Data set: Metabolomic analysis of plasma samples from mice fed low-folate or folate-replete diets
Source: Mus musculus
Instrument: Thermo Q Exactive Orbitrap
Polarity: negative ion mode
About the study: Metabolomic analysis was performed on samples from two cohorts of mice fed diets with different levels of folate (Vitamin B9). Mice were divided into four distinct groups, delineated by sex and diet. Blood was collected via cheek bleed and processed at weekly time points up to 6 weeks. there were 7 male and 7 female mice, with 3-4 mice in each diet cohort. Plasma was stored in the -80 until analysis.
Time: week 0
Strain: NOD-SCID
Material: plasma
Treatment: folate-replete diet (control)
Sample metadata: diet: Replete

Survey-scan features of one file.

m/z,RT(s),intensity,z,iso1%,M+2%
381.081,596,3.3e4,-,-,-
306.077,598,3.3e5,-,-,-
130.051,598,2.6e5,-,-,-
385.177,598,1.3e5,-,-,-
393.149,598,1.2e5,-,-,-
185.057,598,1.1e5,-,-,-
157.062,598,8.9e4,-,-,-
408.021,598,7.4e4,-,-,-
568.246,598,5.4e4,-,-,-
363.133,598,4.7e4,-,-,-
387.141,598,4.6e4,-,-,-
214.069,598,4.6e4,-,-,-
269.076,598,4.0e4,-,-,-
456.000,598,3.6e4,-,-,-
415.131,598,3.6e4,-,-,-
871.595,598,3.1e4,-,-,-
236.063,599,2.4e5,-,-,-
426.032,599,1.5e5,-,-,-
302.035,599,9.3e4,-,-,-
230.047,599,7.1e4,-,-,-
175.086,599,5.5e4,-,-,-
260.089,599,5.4e4,-,-,-
305.088,599,3.2e4,-,-,-
155.035,599,3.0e4,-,-,-
283.105,600,1.9e5,1,14,-
203.835,600,1.6e5,-,-,-
131.078,600,6.2e4,-,-,-
252.037,600,4.2e4,-,-,-
203.068,600,3.9e4,-,-,-
355.068,600,3.7e4,-,-,-
111.045,600,3.4e4,-,-,-
300.050,601,1.4e5,-,-,-
307.081,601,4.4e4,-,-,-
370.037,601,3.3e4,-,-,-
268.050,601,3.3e4,-,-,-
177.041,602,1.2e5,-,-,-
186.041,602,1.1e5,-,-,-
125.025,602,9.8e4,-,-,-
182.044,602,8.8e4,-,-,-
334.119,602,7.5e4,-,-,-
251.079,602,4.0e4,-,-,-
356.101,604,4.5e4,-,-,-
251.004,604,3.7e4,-,-,-
329.109,604,3.6e4,-,-,-
141.056,604,3.1e4,-,-,-
115.040,605,2.2e5,-,-,-
119.017,605,1.2e5,-,-,-
136.044,605,1.2e5,-,-,-
133.028,605,1.1e5,-,-,-
92.048,606,2.2e5,-,-,-
136.038,606,2.1e5,-,-,-
154.013,606,1.2e5,-,-,-
199.016,606,9.2e4,-,-,-
292.061,606,7.2e4,-,-,-
297.071,606,5.8e4,-,-,-
139.045,606,5.4e4,-,-,-
383.974,606,5.2e4,-,-,-
264.987,606,4.8e4,-,-,-
466.961,606,4.4e4,-,-,-
174.997,606,3.9e4,-,-,-
159.023,607,2.8e5,-,-,-
388.984,607,1.6e5,-,-,-
272.884,607,5.9e4,-,-,-
119.030,607,5.7e4,-,-,-
100.041,608,7.3e4,-,-,-
624.149,608,5.9e4,-,-,-
202.036,608,4.5e4,-,-,-
311.007,608,3.7e4,-,-,-
369.084,608,3.7e4,-,-,-
326.962,609,1.2e5,-,-,-
205.072,609,8.2e4,-,-,-
248.984,609,8.2e4,-,-,-
341.110,609,6.9e4,-,-,-
156.031,609,6.8e4,-,-,-
304.014,609,4.0e4,-,-,-
74.025,609,4.0e4,-,-,-
94.978,609,3.9e4,-,-,-
437.985,609,3.5e4,-,-,-
192.989,611,1.1e5,-,-,-
259.119,611,4.0e4,-,-,-
240.001,611,3.2e4,-,-,-
268.087,612,1.1e5,-,-,-
212.963,612,4.5e4,-,-,-
120.997,612,3.5e4,-,-,-
286.003,612,3.3e4,-,-,-
274.881,612,3.0e4,-,-,-
286.913,613,1.6e5,-,-,-
288.910,613,7.4e4,-,-,-
235.954,613,3.6e4,-,-,-
404.940,613,3.4e4,-,-,-
254.035,613,3.3e4,-,-,-
220.808,613,3.2e4,-,-,-
467.142,614,6.5e4,-,-,-
316.982,614,4.2e4,-,-,-
208.935,615,2.6e5,-,-,-
164.057,615,1.3e5,-,-,-
370.870,615,9.5e4,1,31,-
220.937,615,6.1e4,-,-,-
233.925,617,2.1e5,-,-,-
156.944,617,1.9e5,-,-,-
